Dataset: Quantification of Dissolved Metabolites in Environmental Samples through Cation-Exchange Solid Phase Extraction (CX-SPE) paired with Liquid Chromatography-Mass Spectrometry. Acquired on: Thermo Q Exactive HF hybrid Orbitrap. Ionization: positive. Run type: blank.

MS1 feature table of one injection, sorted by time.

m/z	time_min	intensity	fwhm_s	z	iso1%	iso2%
154.097	6.99	6.2e4	10	-	-	-
148.087	6.99	6.1e4	17	-	-	-
168.113	6.99	5.1e4	11	-	-	-
169.108	6.99	4.9e4	6	-	-	-
167.093	6.99	4.9e4	11	-	-	-
175.098	6.99	4.8e4	12	-	-	-
130.097	6.99	4.7e4	3	-	-	-
102.067	6.99	4.7e4	11	-	-	-
139.098	6.99	4.5e4	11	-	-	-
178.108	6.99	4.5e4	6	-	-	-
164.093	6.99	4.3e4	14	-	-	-
153.113	6.99	4.1e4	9	-	-	-
99.067	6.99	3.9e4	8	-	-	-
145.097	6.99	3.9e4	10	-	-	-
108.056	6.99	3.8e4	12	-	-	-
181.108	6.99	3.8e4	6	-	-	-
179.093	6.99	3.6e4	9	-	-	-
207.124	6.99	3.4e4	34	-	-	-
217.120	6.99	2.8e4	8	-	-	-
177.113	6.99	2.8e4	21	-	-	-
195.088	6.99	2.7e4	29	-	-	-
152.118	6.99	2.6e4	23	-	-	-
180.113	6.99	2.5e4	111	-	-	-
202.108	6.99	2.5e4	10	-	-	-
100.051	6.99	2.4e4	24	-	-	-
84.045	6.99	2.4e4	19	-	-	-
117.102	6.99	2.3e4	25	-	-	-
381.109	6.99	2.3e4	8	-	-	-
164.082	6.99	2.2e4	8	-	-	-
155.081	6.99	2.1e4	59	-	-	-
244.118	6.99	2.1e4	11	-	-	-
135.066	7.01	2.5e4	9	-	-	-
225.123	7.01	2.0e4	41	-	-	-
121.076	7.01	1.8e4	13	-	-	-
358.162	7.01	1.6e4	4	-	-	-
96.056	7.03	7.5e4	13	-	-	-
112.062	7.03	6.1e4	18	-	-	-
120.056	7.03	3.7e4	15	-	-	-
120.081	7.03	2.4e4	67	-	-	-
106.065	7.03	1.8e4	13	-	-	-
141.138	7.03	1.8e4	9	-	-	-
85.051	7.04	2.5e4	12	-	-	-
85.040	7.04	2.2e4	5	-	-	-
680.994	7.04	1.5e4	11	-	-	-
97.051	7.06	2.1e4	13	-	-	-
318.300	7.06	1.9e4	10	-	-	-
82.053	7.06	1.8e4	9	-	-	-
122.060	7.07	2.2e4	22	-	-	-
142.123	7.09	2.5e4	36	-	-	-
580.686	7.09	2.3e4	8	-	-	-
153.066	7.09	2.2e4	16	-	-	-
82.049	7.09	1.6e4	5	-	-	-
118.123	7.10	1.0e5	38	-	-	-
153.102	7.10	2.6e4	106	-	-	-
138.055	7.10	1.7e4	20	-	-	-
108.045	7.10	1.7e4	6	-	-	-
244.133	7.12	3.2e4	21	-	-	-
158.081	7.12	2.9e4	155	-	-	-
152.071	7.12	2.5e4	64	-	-	-
229.154	7.12	2.1e4	19	-	-	-
261.121	7.12	1.9e4	22	-	-	-
94.053	7.12	1.7e4	20	-	-	-
82.066	7.12	1.6e4	11	-	-	-
288.144	7.12	1.5e4	8	-	-	-
147.092	7.12	1.4e4	11	-	-	-
421.200	7.13	8.6e4	298	-	-	-
148.097	7.13	3.4e4	39	-	-	-
453.190	7.13	2.6e4	94	-	-	-
146.117	7.13	2.4e4	39	-	-	-
564.258	7.13	2.2e4	8	-	-	-
127.061	7.13	2.0e4	28	-	-	-
212.324	7.13	1.3e4	8	-	-	-
140.071	7.15	2.0e4	13	-	-	-
219.047	7.15	1.6e4	6	-	-	-
138.969	7.15	1.3e4	7	-	-	-
105.045	7.17	1.1e5	6	-	-	-
76.076	7.18	5.5e4	16	-	-	-
126.077	7.18	3.6e4	7	-	-	-
89.060	7.18	1.6e4	20	-	-	-
164.118	7.18	1.6e4	8	-	-	-
91.042	7.20	2.7e4	112	-	-	-
466.990	7.20	2.0e4	20	-	-	-
163.086	7.20	1.9e4	25	-	-	-
551.209	7.20	1.9e4	6	-	-	-
430.020	7.20	1.9e4	5	-	-	-
85.040	7.20	1.7e4	6	-	-	-
136.076	7.21	2.2e4	28	-	-	-
506.039	7.21	2.2e4	6	-	-	-
474.646	7.21	2.1e4	7	-	-	-
113.060	7.21	1.9e4	25	-	-	-
121.029	7.21	1.9e4	20	-	-	-
312.040	7.21	1.7e4	16	-	-	-
261.160	7.21	1.7e4	19	-	-	-
82.049	7.21	1.7e4	18	-	-	-
371.327	7.21	1.7e4	9	-	-	-
154.050	7.21	1.7e4	17	-	-	-
181.033	7.23	2.5e4	69	-	-	-
388.254	7.23	1.3e4	9	-	-	-
105.045	7.24	1.1e5	5	-	-	-
158.096	7.24	2.1e4	16	-	-	-
134.096	7.24	1.8e4	20	-	-	-
297.192	7.24	1.5e4	9	-	-	-
425.178	7.26	3.9e4	93	-	-	-
394.233	7.26	2.4e4	39	-	-	-
227.465	7.26	2.1e4	15	-	-	-
178.986	7.26	1.9e4	11	-	-	-
255.207	7.26	1.7e4	6	-	-	-
448.164	7.26	1.7e4	14	-	-	-
680.994	7.28	2.1e4	9	-	-	-
136.021	7.29	5.0e4	79	-	-	-
257.152	7.31	6.5e4	7	-	-	-
164.107	7.31	2.3e4	17	-	-	-
194.128	7.31	1.9e4	7	-	-	-
302.138	7.31	1.7e4	10	-	-	-
191.129	7.31	1.7e4	11	-	-	-
101.079	7.31	1.6e4	13	-	-	-
522.247	7.31	1.5e4	8	-	-	-
213.160	7.32	2.2e4	7	-	-	-
279.159	7.32	1.9e4	35	-	-	-
233.915	7.32	1.6e4	10	-	-	-
108.081	7.32	1.6e4	4	-	-	-
175.098	7.34	2.2e4	17	-	-	-
113.084	7.34	1.4e4	7	-	-	-
412.390	7.35	8.8e4	6	-	-	-
410.374	7.35	2.3e4	11	-	-	-
245.149	7.35	2.0e4	7	-	-	-
103.956	7.35	1.7e4	10	-	-	-
154.086	7.37	2.4e4	143	-	-	-
294.133	7.37	1.7e4	6	-	-	-
179.064	7.37	1.6e4	20	-	-	-
407.050	7.38	2.4e4	38	-	-	-
318.300	7.38	2.1e4	20	-	-	-
680.480	7.38	1.8e4	8	-	-	-
312.144	7.38	1.6e4	23	-	-	-
126.077	7.40	4.1e4	23	-	-	-
146.081	7.40	3.7e4	27	-	-	-
145.985	7.40	3.0e4	210	-	-	-
82.945	7.40	2.6e4	45	-	-	-
474.646	7.40	2.6e4	11	-	-	-
86.097	7.40	2.6e4	51	-	-	-
250.941	7.40	2.4e4	11	-	-	-
477.226	7.40	2.0e4	16	-	-	-
563.079	7.40	2.0e4	13	-	-	-
403.233	7.40	2.0e4	13	-	-	-
189.073	7.40	2.0e4	10	-	-	-
207.124	7.40	1.5e4	6	-	-	-
391.189	7.42	3.4e4	131	-	-	-
101.108	7.42	2.1e4	6	-	-	-
421.173	7.42	1.7e4	6	-	-	-
113.046	7.42	1.6e4	6	-	-	-
193.095	7.43	9.7e4	320	-	-	-
111.044	7.43	3.1e4	32	-	-	-
369.101	7.43	3.0e4	19	-	-	-
657.254	7.43	2.7e4	79	-	-	-
123.081	7.43	2.5e4	159	-	-	-
132.056	7.43	1.9e4	13	-	-	-
615.262	7.45	6.4e4	100	-	-	-
659.287	7.45	3.0e4	13	-	-	-
98.060	7.45	2.5e4	138	-	-	-
85.040	7.45	2.4e4	17	-	-	-
397.398	7.45	2.3e4	18	-	-	-
217.107	7.45	2.2e4	18	-	-	-
67.030	7.45	2.1e4	10	-	-	-
523.231	7.45	1.8e4	13	-	-	-
128.071	7.46	6.0e4	29	-	-	-
340.122	7.46	5.2e4	23	-	-	-
153.077	7.46	3.2e4	73	-	-	-
135.044	7.46	2.8e4	65	-	-	-
680.994	7.46	2.4e4	9	-	-	-
273.147	7.46	2.2e4	35	-	-	-
352.259	7.46	1.9e4	15	-	-	-
136.971	7.46	1.9e4	22	-	-	-
184.108	7.48	2.1e4	5	-	-	-
143.118	7.48	2.1e4	6	-	-	-
220.133	7.48	2.0e4	36	-	-	-
272.152	7.48	1.7e4	13	-	-	-
106.087	7.49	1.3e5	42	-	-	-
550.708	7.49	5.2e4	24	-	-	-
136.021	7.49	4.9e4	23	-	-	-
141.066	7.49	4.6e4	21	-	-	-
137.071	7.49	3.2e4	18	-	-	-
382.200	7.49	2.6e4	124	-	-	-
226.210	7.49	2.3e4	14	-	-	-
170.092	7.49	2.1e4	9	-	-	-
540.534	7.49	2.1e4	28	-	-	-
187.121	7.49	1.9e4	7	-	-	-
717.127	7.49	1.8e4	6	-	-	-
369.599	7.49	1.8e4	20	-	-	-
613.245	7.51	5.0e4	40	-	-	-
439.211	7.51	4.0e4	227	-	-	-
181.140	7.51	3.9e4	5	-	-	-
561.081	7.51	2.7e4	33	-	-	-
179.118	7.51	2.5e4	54	-	-	-
349.994	7.51	2.1e4	31	-	-	-
109.101	7.51	2.0e4	20	-	-	-
122.060	7.51	1.9e4	6	-	-	-
580.687	7.51	1.9e4	21	-	-	-
156.080	7.51	1.8e4	7	-	-	-
427.154	7.51	1.6e4	6	-	-	-
656.253	7.52	9.3e4	125	-	-	-
